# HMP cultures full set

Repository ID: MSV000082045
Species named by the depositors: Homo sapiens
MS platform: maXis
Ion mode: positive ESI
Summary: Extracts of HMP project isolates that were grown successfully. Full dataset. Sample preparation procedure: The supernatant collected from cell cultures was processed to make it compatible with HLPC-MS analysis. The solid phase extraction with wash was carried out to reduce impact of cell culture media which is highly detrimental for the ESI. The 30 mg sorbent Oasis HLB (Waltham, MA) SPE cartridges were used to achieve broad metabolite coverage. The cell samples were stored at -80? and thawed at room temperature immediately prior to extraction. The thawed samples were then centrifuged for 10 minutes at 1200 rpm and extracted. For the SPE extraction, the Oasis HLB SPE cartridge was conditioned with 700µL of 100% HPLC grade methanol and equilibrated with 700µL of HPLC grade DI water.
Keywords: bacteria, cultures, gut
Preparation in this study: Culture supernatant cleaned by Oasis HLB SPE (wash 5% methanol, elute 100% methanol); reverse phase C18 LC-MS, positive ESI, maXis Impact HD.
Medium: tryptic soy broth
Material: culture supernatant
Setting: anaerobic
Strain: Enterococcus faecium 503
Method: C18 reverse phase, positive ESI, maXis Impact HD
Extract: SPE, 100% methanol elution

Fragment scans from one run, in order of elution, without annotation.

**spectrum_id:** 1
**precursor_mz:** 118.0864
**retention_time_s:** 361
 m/z (Th)   rel_int
  76.9329         7
  78.9745        11
  94.9446         9
 104.0194        20
 118.0880       100
$$$$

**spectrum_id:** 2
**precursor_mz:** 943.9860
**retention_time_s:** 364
 m/z (Th)   rel_int
  80.9475        12
 135.9641         7
 207.8554        11
 329.8603         7
 380.8256         7
 385.0143        10
 409.1218         7
 497.7935         7
 523.2411        11
 544.2149         8
 572.7234         8
 589.0184         8
 645.0349         8
 649.9410         8
 672.7238         7
 681.5497         7
 693.6545         7
 713.1838         7
 739.2569        10
 748.8829         8
 826.7440         8
 943.9944       100
$$$$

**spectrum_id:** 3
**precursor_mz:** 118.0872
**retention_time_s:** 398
 m/z (Th)   rel_int
  93.9587         8
  94.9452         7
  95.9564         6
 118.0863       100
$$$$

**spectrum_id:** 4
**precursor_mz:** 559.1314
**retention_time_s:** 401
 m/z (Th)   rel_int
  80.9489         2
  83.0218         5
  87.9742         3
  97.0651         3
 217.8145         3
 252.1345         2
 255.1188         3
 289.0334         3
 289.8869         2
 299.0786         3
 302.0570         2
 303.8522         3
 357.0876         3
 361.1939         2
 423.0752         3
 471.0697         4
 522.1074         2
 534.5300         2
 535.8323         2
 556.6321         2
 557.4252         3
 559.1319       100
$$$$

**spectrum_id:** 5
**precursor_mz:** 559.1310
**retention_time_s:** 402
 m/z (Th)   rel_int
  80.9476         3
 208.0287         1
 223.0627         3
 225.0415         2
 228.0395         1
 268.7873         2
 270.8518         2
 283.0479         3
 287.0049         2
 291.0911         2
 300.0619         2
 300.0863         2
 304.9899         2
 357.0732         2
 374.0962         2
 401.2178         3
 403.2398         3
 413.1520         2
 511.0760         2
 543.3310         2
 550.9883         2
 559.1305       100
$$$$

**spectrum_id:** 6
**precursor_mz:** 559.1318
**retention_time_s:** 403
 m/z (Th)   rel_int
 184.8835         6
 215.9983         8
 246.8538         6
 246.9340         8
 247.9094        10
 259.9341         9
 308.9550         6
 311.7704         6
 332.9220         8
 355.0707         8
 357.0543         7
 374.1268         7
 376.9170        10
 437.0365        10
 441.8378         6
 449.0578         7
 479.1365         9
 495.9499         8
 515.3917         6
 541.0140         8
 550.6590         6
 559.1277       100
$$$$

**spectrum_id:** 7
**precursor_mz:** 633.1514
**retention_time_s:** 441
 m/z (Th)   rel_int
  91.0578         2
 169.0637         3
 170.0362         3
 211.0982         2
 223.0456         3
 223.0713         3
 226.8278         3
 283.0532         3
 285.0281         4
 325.1089         3
 337.9576         3
 355.0641         2
 384.7545         4
 423.1533         3
 429.0786         3
 430.8035         3
 448.1353         2
 467.2584         3
 506.1260         2
 539.5782         3
 589.6624         3
 633.1505       100
$$$$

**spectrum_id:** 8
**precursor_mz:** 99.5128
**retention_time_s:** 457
 m/z (Th)   rel_int
  76.9349        14
  83.9919         9
  88.0052        29
  89.0004        22
  90.9485        10
  97.0100       100
  98.0095        10
$$$$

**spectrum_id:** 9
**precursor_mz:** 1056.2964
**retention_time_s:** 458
 m/z (Th)   rel_int
 149.0449        28
 221.0861        46
 222.0846        23
 225.0416        43
 239.0935        70
 240.0963        32
 281.0536        24
 285.0104        20
 295.0996        26
 299.0624       100
 300.0626        24
 355.0718       100
 356.0705        35
 357.0649        39
 359.0285        23
 369.1187        31
 415.0467        19
 429.0898        81
 503.1064        50
 504.1060        29
1054.3014        24
1056.2959        31
$$$$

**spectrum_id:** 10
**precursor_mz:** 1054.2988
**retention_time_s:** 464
 m/z (Th)   rel_int
  91.0596        14
 149.0446        19
 221.0844        24
 225.0442        43
 239.0946        73
 281.0533        27
 285.0117        18
 295.1025        14
 299.0612        89
 300.0573        13
 344.9809        13
 355.0703       100
 356.0722        22
 359.0262        27
 360.0298        12
 429.0873        54
 430.0852        22
 431.0897        12
 503.1045        34
 504.1075        26
 505.1054        13
1054.2861        16
$$$$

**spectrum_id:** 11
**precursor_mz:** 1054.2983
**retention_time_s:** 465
 m/z (Th)   rel_int
 147.0639        15
 149.0473        27
 221.0844        19
 225.0412        45
 239.0957       100
 266.9981        21
 285.0074        23
 295.1004        20
 299.0591        75
 300.0610        24
 301.0637        21
 344.9825        25
 355.0705        95
 356.0772        32
 357.0733        24
 359.0325        24
 415.0314        16
 429.0878        53
 430.0898        21
 431.0872        15
 503.1069        21
 577.1298        15
$$$$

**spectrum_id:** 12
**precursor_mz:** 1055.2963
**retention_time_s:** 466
 m/z (Th)   rel_int
 149.0468        53
 167.0558        39
 221.0855        21
 225.0427        40
 239.0954        47
 241.0946        14
 281.0513        31
 285.0089        25
 295.1096        17
 299.0622        77
 300.0567        16
 355.0697       100
 356.0722        35
 357.0685        23
 359.0320        17
 415.0421        23
 429.0896        43
 431.0877        20
 503.1097        28
 504.1040        17
 577.1273        18
1055.2905        15
$$$$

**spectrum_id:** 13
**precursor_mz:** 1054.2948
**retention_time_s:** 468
 m/z (Th)   rel_int
 149.0452        21
 167.0540        12
 221.0832        15
 225.0429        38
 239.0959        61
 281.0505        15
 295.1016        26
 299.0625        69
 300.0617        13
 341.0148        13
 355.0706       100
 356.0738        31
 359.0316        30
 360.0286        14
 429.0869        50
 430.0854        17
 431.0866        12
 503.1073        47
 504.1068        21
 505.1075        14
 577.1288        21
1054.2992        16
$$$$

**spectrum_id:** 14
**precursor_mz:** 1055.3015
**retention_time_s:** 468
 m/z (Th)   rel_int
 149.0455        23
 221.0845        15
 225.0418        33
 239.0964        67
 266.9991        18
 281.0515        25
 285.0136        21
 295.1031        14
 299.0620        58
 300.0593        21
 355.0712       100
 356.0700        25
 357.0698        15
 359.0292        15
 369.1237        19
 415.0412        14
 429.0913        58
 430.0891        26
 503.1089        49
 504.1081        23
 505.1103        17
1055.2955        15
$$$$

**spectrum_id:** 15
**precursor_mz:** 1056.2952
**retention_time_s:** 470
 m/z (Th)   rel_int
 149.0450        20
 167.0569        23
 207.0306        17
 221.0850        36
 225.0434        69
 239.0943        61
 281.0525        43
 285.0102        25
 295.1005        16
 299.0610        89
 355.0713       100
 356.0683        27
 357.0653        16
 359.0281        19
 415.0374        16
 429.0938        57
 430.0919        29
 431.0868        21
 503.1143        52
 504.1132        33
 579.1172        15
1056.2922        18
$$$$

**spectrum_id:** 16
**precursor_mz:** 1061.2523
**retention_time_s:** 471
 m/z (Th)   rel_int
 149.0471        17
 209.0094        11
 225.0421        28
 227.0410        13
 239.0943        14
 240.0966        10
 241.0890        18
 281.0532        17
 299.0637        16
 300.0506        11
 303.0534        13
 355.0700        38
 356.0635        25
 357.0677        21
 358.0671        22
 361.0231        21
 431.0786        11
 505.0974        12
 578.1236        10
 579.1248        12
1059.2511       100
1061.2485        93
$$$$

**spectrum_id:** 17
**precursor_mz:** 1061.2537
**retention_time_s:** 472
 m/z (Th)   rel_int
 221.0860         7
 239.1014         7
 240.0960        15
 285.0155         5
 297.1030         5
 299.0587        10
 301.0520         6
 355.0682        13
 356.0749         9
 357.0656        18
 358.0639        10
 429.0918         8
 430.0867        11
 431.0778         6
 432.0888         8
 504.1172         8
 505.1060         9
 506.1214         8
1057.3057        11
1058.2899        12
1059.2538        69
1061.2496       100
$$$$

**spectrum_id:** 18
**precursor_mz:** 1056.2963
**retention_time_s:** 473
 m/z (Th)   rel_int
 149.0448        18
 167.0565        18
 221.0868        26
 225.0422        43
 239.0974        57
 240.0991        20
 281.0508        17
 285.0121        18
 295.1035        18
 299.0622        64
 300.0637        26
 355.0688       100
 356.0690        28
 357.0698        17
 359.0310        21
 429.0890        43
 430.0899        13
 431.0870        13
 503.1083        40
 504.1073        22
1054.2910        18
1056.3020        24
$$$$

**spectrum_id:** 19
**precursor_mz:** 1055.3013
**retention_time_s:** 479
 m/z (Th)   rel_int
 149.0430        14
 167.0571        25
 221.0838        24
 225.0431        26
 239.0945        60
 240.0982        17
 281.0500        26
 285.0082        16
 295.1050        17
 299.0603        72
 300.0669        16
 355.0704       100
 356.0710        33
 357.0702        19
 359.0286        23
 429.0898        46
 430.0884        15
 431.0812        18
 503.1089        34
 504.1116        18
 505.1074        15
 577.1274        17
$$$$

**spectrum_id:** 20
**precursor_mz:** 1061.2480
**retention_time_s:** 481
 m/z (Th)   rel_int
 149.0459         9
 225.0443        10
 226.0428         7
 239.0959        28
 283.0544         7
 285.0050         8
 299.0628        11
 300.0637        11
 302.0636         9
 355.0674        27
 356.0748        20
 357.0690        11
 373.0835         7
 429.0798        13
 430.0939        14
 431.0925        12
 503.1056         7
 505.1006        10
1057.2937        10
1058.2858         7
1059.2517       100
1061.2499        95
$$$$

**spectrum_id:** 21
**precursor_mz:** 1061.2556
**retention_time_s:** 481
 m/z (Th)   rel_int
 149.0456         8
 167.0544        10
 225.0451        11
 239.0919         7
 240.0951         9
 281.0511         7
 299.0632        20
 300.0626        14
 355.0698        26
 356.0671        11
 357.0674        19
 361.0261         8
 429.0888         7
 430.0953         8
 431.0829        10
 432.0844         6
 504.1124        12
 505.1176         6
 506.1107        12
1057.2927         9
1059.2543        95
1061.2523       100
$$$$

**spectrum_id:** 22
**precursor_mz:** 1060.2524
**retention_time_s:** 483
 m/z (Th)   rel_int
 149.0425        11
 225.0420        11
 239.0966        22
 241.0919        17
 295.1036        15
 299.0644        38
 300.0623        13
 301.0638        14
 355.0711        32
 356.0735        33
 357.0663        27
 360.0301        11
 429.0882        16
 430.0936        11
 431.0849        22
 503.1151        13
 504.1104        14
 505.1098        18
1056.2987        13
1057.2996        13
1058.2930        13
1060.2513       100
$$$$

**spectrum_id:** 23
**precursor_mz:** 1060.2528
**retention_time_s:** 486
 m/z (Th)   rel_int
 147.0660        14
 149.0447        14
 167.0540        23
 221.0840        19
 225.0455        15
 227.0392        13
 239.0991        36
 240.0990        16
 299.0655        29
 300.0609        16
 355.0712        52
 356.0702        27
 357.0686        28
 359.0282        23
 429.0848        20
 430.0886        20
 431.0858        19
 503.1037        14
 504.1070        13
 505.1079        16
1057.2893        16
1060.2485       100
$$$$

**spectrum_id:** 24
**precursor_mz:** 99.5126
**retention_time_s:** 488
 m/z (Th)   rel_int
  78.9959         6
  88.0034        23
  89.0066        15
  97.0098       100
$$$$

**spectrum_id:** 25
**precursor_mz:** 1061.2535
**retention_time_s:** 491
 m/z (Th)   rel_int
 149.0442         8
 167.0596         7
 239.0963        22
 240.0934         6
 241.0876         7
 286.0177         7
 299.0623        14
 300.0660        11
 301.0646         8
 326.9750         6
 355.0694        22
 356.0713         9
 357.0685        31
 358.0661         7
 360.0340         7
 429.0916         8
 430.0845         8
 431.0858        10
 504.1113         6
 505.1123         9
1059.2515        77
1061.2561       100
$$$$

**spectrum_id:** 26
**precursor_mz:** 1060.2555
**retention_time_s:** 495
 m/z (Th)   rel_int
 149.0458        17
 221.0862        13
 225.0417        18
 226.0433        13
 239.0954        41
 241.0930        16
 281.0523        13
 299.0630        35
 300.0627        11
 301.0581        16
 355.0699        40
 356.0746        19
 357.0721        27
 361.0267        10
 429.0886        18
 430.0910        10
 431.0936        11
 503.1071        16
 505.1104        12
 506.1121         9
1056.2987        10
1060.2518       100
$$$$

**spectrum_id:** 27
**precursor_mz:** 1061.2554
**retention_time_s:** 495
 m/z (Th)   rel_int
 167.0559        10
 221.0788         7
 239.0960        18
 241.0967         7
 268.9937         7
 285.0089        10
 299.0634        10
 300.0619        14
 301.0650        16
 302.0576         7
 355.0723        23
 356.0719        17
 357.0720        13
 359.0299        10
 429.0903         7
 430.0873        10
 431.0845         8
 505.1086        10
1057.3214         8
1058.2977         9
1059.2537        71
1061.2528       100
$$$$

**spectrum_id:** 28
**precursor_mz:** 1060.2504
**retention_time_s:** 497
 m/z (Th)   rel_int
 149.0468        11
 225.0421        11
 239.0968        36
 281.0535        16
 283.0352        12
 295.1033        14
 299.0646        31
 300.0660        17
 301.0624        20
 355.0720        56
 356.0751        39
 357.0688        30
 359.0305        10
 429.0895        25
 430.0873        17
 431.0870        22
 503.1116        12
 504.1129        19
 505.1065        28
1056.2980        12
1057.2937        18
1060.2513       100
$$$$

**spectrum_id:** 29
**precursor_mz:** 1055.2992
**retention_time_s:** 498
 m/z (Th)   rel_int
 149.0455        21
 221.0843        22
 225.0433        27
 239.0956        50
 240.0974        12
 281.0541        12
 285.0138        15
 295.1058        15
 299.0619        73
 300.0684        13
 355.0698       100
 356.0715        31
 357.0652        20
 359.0316        20
 373.0803        14
 429.0882        60
 430.0830        17
 431.0871        13
 503.1036        34
 504.1078        24
 577.1279        19
1055.2930        18
$$$$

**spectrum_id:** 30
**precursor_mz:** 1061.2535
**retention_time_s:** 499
 m/z (Th)   rel_int
 151.0493         8
 221.0822        11
 225.0423        13
 239.0972        12
 240.0893         8
 281.0480         8
 297.1017        10
 299.0595        16
 300.0628        14
 302.0675         7
 355.0729        13
 356.0636        17
 370.1237         8
 430.0838         9
 431.0974        13
 505.1147        10
 506.1073         9
 507.1276         7
 580.1257         7
1057.3005        16
1059.2557       100
1061.2535        76
$$$$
